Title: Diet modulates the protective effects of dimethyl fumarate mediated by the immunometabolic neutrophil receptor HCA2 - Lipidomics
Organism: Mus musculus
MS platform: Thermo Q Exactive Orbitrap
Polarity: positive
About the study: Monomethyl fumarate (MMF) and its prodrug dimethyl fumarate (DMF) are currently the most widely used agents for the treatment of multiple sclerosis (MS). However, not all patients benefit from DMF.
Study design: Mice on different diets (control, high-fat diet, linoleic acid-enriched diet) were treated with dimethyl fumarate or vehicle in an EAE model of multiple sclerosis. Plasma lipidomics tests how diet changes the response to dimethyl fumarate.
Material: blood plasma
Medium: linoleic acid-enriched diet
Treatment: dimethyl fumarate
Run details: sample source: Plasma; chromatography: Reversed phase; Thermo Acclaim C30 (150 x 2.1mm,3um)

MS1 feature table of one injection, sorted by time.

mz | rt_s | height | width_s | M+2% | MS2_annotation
2025.486 | 649 | 1.5e7 | 14 | - |
832.580 | 656 | 7.9e7 | 20 | - | C46H84NO8P [M+Na]+
1642.174 | 656 | 3.4e7 | 14 | 68 |
770.607 | 656 | 1.6e7 | 20 | - |
820.619 | 656 | 1.6e7 | 17 | - | PC O-40:6, C48H86NO7P [M+H]+
1699.169 | 659 | 2.5e7 | 14 | - |
796.619 | 659 | 1.4e7 | 17 | - |
1618.175 | 659 | 1.4e7 | 23 | - |
1598.203 | 663 | 1.6e8 | 17 | 24 |
629.550 | 663 | 1.1e8 | 13 | 10 |
906.607 | 663 | 4.4e7 | 13 | - |
1547.182 | 663 | 4.0e7 | 23 | - |
814.616 | 663 | 3.9e7 | 30 | - |
889.581 | 663 | 1.4e7 | 13 | - |
1675.171 | 666 | 5.4e7 | 13 | 59 |
786.526 | 666 | 5.3e7 | 20 | 14 |
786.542 | 666 | 4.5e7 | 20 | 17 |
786.602 | 669 | 8.0e9 | 20 | 13 | C44H85NO8P+
1572.195 | 669 | 1.2e9 | 17 | 52 |
2357.790 | 669 | 2.1e7 | 13 | - |
2358.285 | 669 | 1.6e7 | 13 | - |
2380.268 | 673 | 2.0e7 | 13 | - |
2379.772 | 673 | 1.4e7 | 16 | - |
1594.675 | 676 | 1.3e7 | 17 | - |
768.556 | 679 | 8.4e7 | 13 | 13 |
1554.147 | 679 | 5.0e7 | 13 | 47 |
1594.176 | 679 | 4.6e7 | 24 | - |
627.534 | 679 | 3.1e7 | 13 | - |
808.582 | 682 | 1.2e8 | 34 | - |
798.599 | 682 | 3.6e7 | 17 | - |
605.551 | 682 | 1.7e7 | 14 | - | C39H73O4+
809.652 | 686 | 5.8e7 | 14 | 13 | C47H90N2O6P+
876.570 | 690 | 1.3e7 | 17 | - |
824.614 | 693 | 1.9e7 | 24 | - | C47H87NO8P+
718.575 | 693 | 1.5e7 | 17 | - | C40H80NO7P [M+H]+
796.621 | 696 | 8.1e7 | 17 | 11 |
822.636 | 696 | 3.9e7 | 17 | - | PC O-40:5, C48H88NO7P [M+H]+
770.607 | 696 | 3.2e7 | 17 | - |
836.615 | 700 | 1.4e9 | 17 | 18 |
858.597 | 700 | 6.0e7 | 24 | 19 |
1672.220 | 700 | 4.2e7 | 17 | 49 |
862.631 | 700 | 3.7e7 | 17 | 15 | C50H88NO8P [M+H]+
744.554 | 700 | 3.4e7 | 14 | - |
1622.208 | 700 | 2.9e7 | 14 | - |
1598.209 | 700 | 2.7e7 | 17 | 48 |
744.590 | 700 | 2.1e7 | 17 | - |
603.534 | 700 | 1.6e7 | 14 | - |
812.617 | 703 | 2.6e9 | 20 | 15 | C46H87NO8P+
774.601 | 703 | 2.3e8 | 21 | 12 |
1624.225 | 703 | 1.4e8 | 17 | 53 |
1648.223 | 703 | 1.1e8 | 13 | 58 |
820.620 | 703 | 2.6e7 | 21 | - |
1670.206 | 703 | 1.9e7 | 21 | - |
1586.210 | 703 | 1.7e7 | 17 | 52 |
1646.206 | 707 | 2.8e7 | 26 | - |
776.559 | 710 | 1.6e7 | 13 | - | C45H79NO7P+
720.591 | 714 | 1.1e8 | 19 | 12 |
794.607 | 714 | 2.0e7 | 19 | - | C46H84NO7P [M+H]+
746.607 | 719 | 2.4e8 | 22 | 12 |
902.586 | 719 | 1.5e7 | 25 | 16 |
824.616 | 723 | 5.8e7 | 18 | - | C47H86NO8P [M+H]+
768.589 | 723 | 2.7e7 | 26 | - |
772.622 | 729 | 2.8e7 | 26 | 9 | C44H87NO7P+
822.637 | 736 | 1.4e7 | 21 | - | C48H88NO7P [M+H]+
822.598 | 738 | 2.5e7 | 14 | - | C45H86NNaO8P+
818.603 | 738 | 2.0e7 | 14 | - |
860.613 | 738 | 1.6e7 | 22 | - |
800.618 | 742 | 2.0e8 | 18 | 13 | C45H86NO8P [M+H]+
838.631 | 742 | 1.8e8 | 18 | 16 |
796.623 | 742 | 1.5e8 | 18 | 14 |
812.617 | 746 | 1.7e9 | 19 | 15 | C46H87NO8P+
1482.904 | 746 | 8.6e7 | 15 | 41 |
1624.225 | 746 | 6.5e7 | 19 | 57 |
1499.931 | 746 | 4.6e7 | 15 | 39 |
752.559 | 746 | 2.2e7 | 15 | 14 |
1504.885 | 746 | 1.9e7 | 19 | 36 |
834.597 | 750 | 1.2e8 | 22 | - |
758.222 | 750 | 7.8e7 | 15 | 59 |
1646.206 | 750 | 2.1e7 | 15 | 62 |
785.654 | 757 | 1.3e8 | 18 | 13 |
807.635 | 757 | 2.2e7 | 14 | 14 | C45H89N2NaO6P+
762.601 | 760 | 3.3e8 | 17 | 12 | C42H85NO8P+
1456.888 | 760 | 3.5e7 | 17 | 35 |
784.584 | 760 | 3.0e7 | 14 | - |
1473.915 | 760 | 1.5e7 | 17 | - |
759.638 | 764 | 5.4e7 | 13 | 12 | C43H88N2O6P+
1550.207 | 764 | 3.2e7 | 17 | 46 |
772.622 | 764 | 2.6e7 | 17 | 13 |
815.633 | 767 | 1.0e8 | 20 | 6 |
1600.207 | 767 | 5.2e7 | 27 | - |
788.617 | 770 | 5.6e9 | 23 | 13 | C44H86NO8P [M+H]+
1576.225 | 770 | 6.4e8 | 16 | 52 |
2386.317 | 770 | 2.3e7 | 16 | - |
2385.816 | 770 | 1.7e7 | 16 | - |
788.678 | 774 | 2.3e7 | 20 | 14 |
811.666 | 777 | 2.3e8 | 20 | 15 | C47H92N2O6P+
1598.206 | 777 | 7.3e7 | 27 | - |
1598.709 | 777 | 2.0e7 | 27 | 23 |
826.631 | 777 | 1.6e7 | 27 | 13 | C47H89NO8P+
810.597 | 780 | 1.4e8 | 41 | - | C44H86NNaO8P+
1204.402 | 780 | 1.5e7 | 27 | - |
833.649 | 784 | 1.5e7 | 27 | 11 | C47H91N2O6P [M+Na]+
878.586 | 787 | 2.0e7 | 24 | 15 |
814.632 | 794 | 3.0e8 | 23 | 15 | C46H88NO8P [M+H]+
838.630 | 794 | 4.2e7 | 20 | 28 |
822.635 | 794 | 1.3e7 | 20 | - | PC O-40:5, C48H88NO7P [M+H]+
836.614 | 798 | 6.1e7 | 20 | - |
785.655 | 798 | 4.1e7 | 20 | 13 |
610.540 | 801 | 3.8e7 | 13 | 9 |
798.638 | 801 | 1.4e7 | 19 | 12 | PC O-38:3, C46H88NO7P [M+H]+
799.670 | 828 | 6.2e7 | 18 | 14 | C46H92N2O6P+
821.651 | 828 | 1.9e7 | 16 | 13 | C46H91N2NaO6P+
1470.907 | 832 | 2.4e7 | 13 | 38 |
667.528 | 840 | 1.4e7 | 13 | 11 |
802.633 | 851 | 5.5e7 | 20 | 14 | C45H89NO8P+
840.649 | 851 | 3.0e7 | 18 | 16 |
832.241 | 856 | 2.4e7 | 12 | 69 |
548.504 | 867 | 2.9e8 | 16 | 8 |
475.414 | 867 | 6.4e7 | 13 | 6 |
553.458 | 867 | 4.3e7 | 13 | 8 |
419.352 | 867 | 2.9e7 | 13 | 5 | C27H47O3+
617.511 | 874 | 5.1e7 | 12 | 9 |
799.668 | 874 | 2.8e7 | 19 | 13 | C46H92N2O6P+
577.518 | 874 | 1.6e7 | 12 | 9 |
643.525 | 876 | 6.0e7 | 13 | 10 |
603.534 | 876 | 2.6e7 | 13 | 10 | C39H72O5 [M+H-H2O]+
638.570 | 876 | 1.9e7 | 16 | 10 | DG 36:2, C39H72O5 [M+NH4]+
633.505 | 879 | 1.0e8 | 12 | 10 | C37H70NaO6+
628.550 | 879 | 9.6e7 | 12 | 9 | TG 34:0, C37H70O6 [M+NH4]+
1244.020 | 879 | 3.2e7 | 12 | - |
774.636 | 879 | 2.1e7 | 23 | 14 | PC O-36:1, C44H88NO7P [M+H]+
850.666 | 879 | 1.4e7 | 20 | 15 | PC O-42:5, C50H92NO7P [M+H]+
903.652 | 883 | 1.5e7 | 27 | 15 |
1456.201 | 883 | 1.4e7 | 10 | 47 |
835.663 | 885 | 2.5e8 | 20 | 15 | C47H93N2NaO6P+
824.649 | 885 | 4.0e7 | 17 | 18 | C48H91NO7P+
1648.841 | 885 | 2.4e7 | 9 | 18 |
1242.002 | 885 | 1.9e7 | 13 | - |
813.683 | 889 | 1.8e9 | 17 | 15 | C47H93N2O6P [M+H]+
1648.339 | 889 | 9.2e7 | 13 | 61 |
1626.358 | 889 | 9.1e7 | 13 | 56 |
1484.917 | 892 | 3.7e7 | 14 | 39 |
1501.943 | 892 | 1.8e7 | 14 | 41 |
772.273 | 896 | 1.5e7 | 10 | 61 |
816.647 | 900 | 1.1e8 | 29 | 14 | C46H90NO8P [M+H]+
790.632 | 900 | 7.3e7 | 16 | 13 | PC 36:0, C44H88NO8P [M+H]+
838.628 | 900 | 1.8e7 | 26 | - | C46H90NNaO8P+
787.670 | 906 | 2.4e8 | 19 | 14 |
809.651 | 906 | 6.8e7 | 16 | 13 |
792.672 | 912 | 4.2e7 | 15 | 16 |
810.683 | 912 | 3.2e7 | 13 | 17 | HexCer 42:2;O2, C48H91NO8 [M+H]+
630.619 | 912 | 2.1e7 | 15 | 10 | Cer 42:2;O2, C42H81NO3 [M+H-H2O]+
832.663 | 915 | 6.5e7 | 15 | 15 |
806.650 | 926 | 3.4e7 | 10 | 14 |
766.657 | 926 | 1.6e7 | 10 | 14 | C46H89NO8 [M+H-H2O]+
784.668 | 926 | 1.3e7 | 10 | 14 | HexCer 40:1;O2, C46H89NO8 [M+H]+
815.699 | 934 | 2.8e7 | 15 | 11 |
647.460 | 938 | 3.5e7 | 10 | 11 |
801.686 | 960 | 1.7e8 | 14 | 14 |
823.666 | 960 | 5.2e7 | 14 | 14 | C46H93N2O6P [M+Na]+
846.293 | 966 | 2.2e7 | 12 | 70 |
820.662 | 972 | 2.6e7 | 12 | 15 |
780.670 | 975 | 1.4e7 | 12 | 15 | C47H91NO8 [M+H-H2O]+
656.581 | 980 | 5.3e8 | 10 | 10 | TG 36:0, C39H74O6 [M+NH4]+
1300.084 | 980 | 2.3e8 | 10 | 39 |
661.535 | 980 | 2.1e8 | 16 | 11 | C39H74NaO6+
439.377 | 980 | 1.2e8 | 10 | 5 | C27H51O4+
1295.129 | 980 | 4.0e7 | 10 | 39 | C78H152NO12+
677.509 | 980 | 1.8e7 | 16 | 14 |
467.408 | 982 | 1.3e7 | 11 | - | C29H55O4+
670.610 | 990 | 4.1e7 | 14 | 11 |
630.618 | 990 | 2.8e7 | 11 | 10 | Cer 42:2;O2, C42H81NO3 [M+H-H2O]+
648.629 | 990 | 1.4e7 | 14 | 12 | Cer 42:2;O2, C42H81NO3 [M+H]+
1309.159 | 990 | 1.4e7 | 11 | 42 |
815.701 | 1004 | 3.4e8 | 14 | 15 | C47H96N2O6P+
837.681 | 1004 | 1.1e8 | 14 | 15 |
905.669 | 1004 | 1.4e7 | 14 | 13 |
834.679 | 1014 | 3.5e7 | 11 | 16 |
794.688 | 1014 | 1.5e7 | 11 | 16 | C48H93NO8 [M+H-H2O]+
812.699 | 1014 | 1.4e7 | 11 | 15 |
920.313 | 1018 | 1.7e7 | 10 | 82 |
658.612 | 1043 | 1.6e7 | 10 | 11 |
684.612 | 1055 | 8.4e8 | 12 | 11 | TG 38:0, C41H78O6 [M+NH4]+
1356.146 | 1055 | 2.8e8 | 12 | 44 |
689.566 | 1055 | 2.4e8 | 12 | 11 | C41H78NaO6+
467.408 | 1055 | 2.3e8 | 9 | 7 | C29H55O4+
1351.191 | 1055 | 7.7e7 | 9 | 41 |
439.377 | 1055 | 7.4e7 | 12 | 5 | C27H52O5 [M+H-H2O]+
705.540 | 1055 | 1.8e7 | 12 | 16 |
493.424 | 1058 | 2.6e7 | 12 | - | C31H57O4+
710.627 | 1061 | 1.1e8 | 12 | 16 | TG 40:1, C43H80O6 [M+NH4]+
1382.161 | 1061 | 4.6e7 | 12 | 47 |
715.583 | 1061 | 4.6e7 | 12 | 13 | C43H80O6 [M+Na]+
495.440 | 1061 | 1.6e7 | 10 | 9 |
521.455 | 1061 | 1.3e7 | 10 | - | C33H62O5 [M+H-H2O]+
736.645 | 1069 | 7.7e7 | 11 | 14 |
741.599 | 1069 | 6.6e7 | 14 | 14 |
519.440 | 1069 | 2.2e7 | 11 | - |
632.634 | 1077 | 2.4e7 | 10 | 11 |
672.627 | 1079 | 3.8e7 | 12 | 11 |
